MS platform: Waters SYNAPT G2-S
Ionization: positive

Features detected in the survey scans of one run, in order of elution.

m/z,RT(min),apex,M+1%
365.141,12.02,5.0e2,-
415.328,12.02,4.7e2,-
860.547,12.02,3.9e2,-
599.513,12.02,2.8e2,-
539.294,12.02,2.7e2,-
627.480,12.02,2.5e2,-
605.431,12.02,1.9e2,-
465.262,12.02,1.7e2,-
716.451,12.02,5.4e2,-
760.480,12.02,5.3e2,-
488.367,12.02,4.6e2,-
503.221,12.02,3.4e2,-
1022.383,12.02,3.2e2,-
337.280,12.02,3.1e2,-
199.078,12.02,3.0e2,-
518.386,12.02,2.9e2,-
503.695,12.02,2.9e2,-
443.317,12.02,2.3e2,-
732.561,12.02,1.7e2,-
565.329,12.03,5.6e2,-
789.572,12.03,4.9e2,-
399.283,12.03,4.7e2,-
815.565,12.03,4.1e2,-
385.189,12.03,3.6e2,-
433.342,12.03,3.3e2,-
889.595,12.03,3.3e2,-
335.286,12.03,3.1e2,-
907.551,12.03,2.4e2,-
901.537,12.04,4.3e2,-
523.367,12.04,4.0e2,-
568.352,12.04,2.5e2,-
1031.375,12.04,2.4e2,-
927.742,12.04,2.3e2,-
496.431,12.04,5.6e2,-
400.369,12.04,3.5e2,-
773.536,12.04,3.1e2,-
717.450,12.04,2.8e2,-
806.514,12.04,2.4e2,-
684.518,12.04,2.3e2,-
411.303,12.04,1.9e2,-
929.755,12.04,1.6e2,-
425.383,12.05,5.2e2,-
379.315,12.05,3.8e2,-
515.685,12.05,3.0e2,-
980.620,12.05,2.8e2,-
589.493,12.05,2.2e2,-
259.260,12.05,1.7e2,-
95.088,12.06,2.8e2,-
935.579,12.06,2.6e2,-
509.424,12.06,2.2e2,-
577.385,12.06,1.9e2,-
860.556,12.07,5.3e2,-
341.100,12.07,4.3e2,-
497.351,12.07,2.7e2,-
850.524,12.07,4.2e2,-
351.105,12.07,3.8e2,-
619.327,12.07,3.7e2,-
787.510,12.07,2.6e2,-
354.290,12.07,2.5e2,-
739.542,12.07,2.3e2,-
417.348,12.07,2.2e2,-
945.634,12.07,1.8e2,-
405.270,12.08,3.1e2,-
655.391,12.08,2.9e2,-
267.271,12.08,2.6e2,-
539.357,12.08,1.8e2,-
177.116,12.08,1.7e2,-
140.005,12.08,1.7e2,-
425.329,12.08,5.1e2,-
383.286,12.08,4.5e2,-
493.398,12.08,3.6e2,-
327.241,12.08,3.4e2,-
645.345,12.08,2.6e2,-
861.556,12.08,2.5e2,-
124.967,12.08,2.4e2,-
927.746,12.08,2.1e2,88
495.256,12.08,2.1e2,-
421.243,12.09,5.5e2,-
632.573,12.09,4.2e2,-
379.311,12.09,2.6e2,-
566.332,12.09,1.8e2,-
839.584,12.10,5.6e2,43
467.382,12.10,3.2e2,-
663.346,12.10,2.7e2,-
644.514,12.10,2.7e2,-
408.376,12.10,2.4e2,-
601.535,12.11,5.5e2,-
622.350,12.11,4.5e2,-
788.506,12.11,3.0e2,-
89.062,12.11,3.0e2,-
474.355,12.11,2.7e2,-
508.012,12.11,4.4e2,-
628.398,12.11,4.3e2,-
371.337,12.11,4.3e2,-
1056.389,12.11,4.2e2,-
241.240,12.11,3.8e2,-
271.159,12.11,3.7e2,-
459.320,12.11,3.6e2,-
527.395,12.11,3.3e2,-
365.287,12.11,3.3e2,-
628.607,12.11,3.2e2,-
672.429,12.11,3.1e2,-
496.404,12.11,3.0e2,-
480.284,12.11,3.0e2,-
547.242,12.11,2.4e2,-
647.309,12.11,4.6e2,-
322.318,12.11,4.2e2,-
1022.394,12.11,4.2e2,-
281.254,12.11,3.9e2,-
345.251,12.11,3.8e2,-
489.329,12.11,3.4e2,-
628.486,12.11,3.3e2,-
515.356,12.11,3.1e2,106
929.760,12.11,2.9e2,-
98.987,12.11,2.6e2,-
357.245,12.11,2.4e2,-
380.346,12.11,2.4e2,-
316.291,12.11,2.2e2,-
473.334,12.12,4.2e2,-
199.076,12.12,2.3e2,-
647.573,12.12,2.3e2,-
411.316,12.12,1.8e2,-
305.309,12.12,1.7e2,-
421.350,12.13,5.6e2,-
601.526,12.13,5.2e2,-
539.286,12.13,4.7e2,-
487.241,12.13,4.6e2,-
907.555,12.13,4.1e2,-
91.057,12.13,3.9e2,-
285.339,12.13,3.9e2,-
449.297,12.13,2.8e2,-
330.261,12.13,2.4e2,-
272.265,12.16,5.3e2,-
980.612,12.16,4.0e2,-
59.062,12.16,3.8e2,-
890.599,12.16,3.6e2,-
807.602,12.16,3.1e2,-
851.575,12.16,3.0e2,-
553.453,12.16,2.6e2,-
816.581,12.16,2.5e2,-
1057.381,12.16,2.0e2,-
493.405,12.18,2.4e2,-
359.303,12.18,2.2e2,-
838.563,12.20,5.5e2,-
688.163,12.20,2.7e2,-
627.592,12.20,2.6e2,-
835.559,12.20,2.5e2,-
183.198,12.20,2.4e2,-
935.583,12.21,2.5e2,-
285.342,12.21,2.0e2,-
385.075,12.22,4.1e2,-
627.495,12.22,2.7e2,-
933.568,12.23,4.6e2,-
627.602,12.23,3.2e2,-
932.572,12.23,2.0e2,-
399.336,12.24,4.0e2,-
461.331,12.24,3.4e2,-
628.744,12.24,2.4e2,-
428.318,12.24,1.7e2,-
643.327,12.24,5.0e2,-
617.315,12.24,4.1e2,-
945.632,12.24,4.0e2,41
457.313,12.24,3.9e2,-
531.268,12.24,3.7e2,-
568.342,12.24,3.5e2,-
668.547,12.24,3.4e2,-
583.319,12.24,3.4e2,-
849.523,12.24,3.0e2,-
764.651,12.24,2.7e2,-
385.189,12.24,2.3e2,-
487.242,12.24,2.2e2,-
496.353,12.24,2.2e2,-
285.248,12.24,2.0e2,-
194.123,12.24,1.9e2,-
247.248,12.24,1.9e2,-
386.307,12.25,5.3e2,-
336.136,12.25,4.4e2,-
619.333,12.25,3.4e2,-
327.243,12.25,4.6e2,-
551.302,12.25,4.1e2,-
391.350,12.25,4.0e2,-
136.065,12.25,4.0e2,-
205.088,12.25,3.7e2,-
850.522,12.25,3.7e2,-
769.138,12.25,3.4e2,-
109.105,12.25,3.2e2,-
599.511,12.25,2.8e2,-
400.319,12.25,1.8e2,-
629.519,12.26,5.1e2,-
511.201,12.26,4.3e2,-
738.635,12.26,3.8e2,-
415.334,12.26,3.3e2,-
354.293,12.26,3.0e2,-
646.552,12.26,2.8e2,-
893.550,12.26,2.8e2,-
612.369,12.26,2.4e2,-
646.808,12.27,4.5e2,-
361.284,12.27,4.2e2,-
365.140,12.27,4.1e2,-
433.340,12.27,2.9e2,-
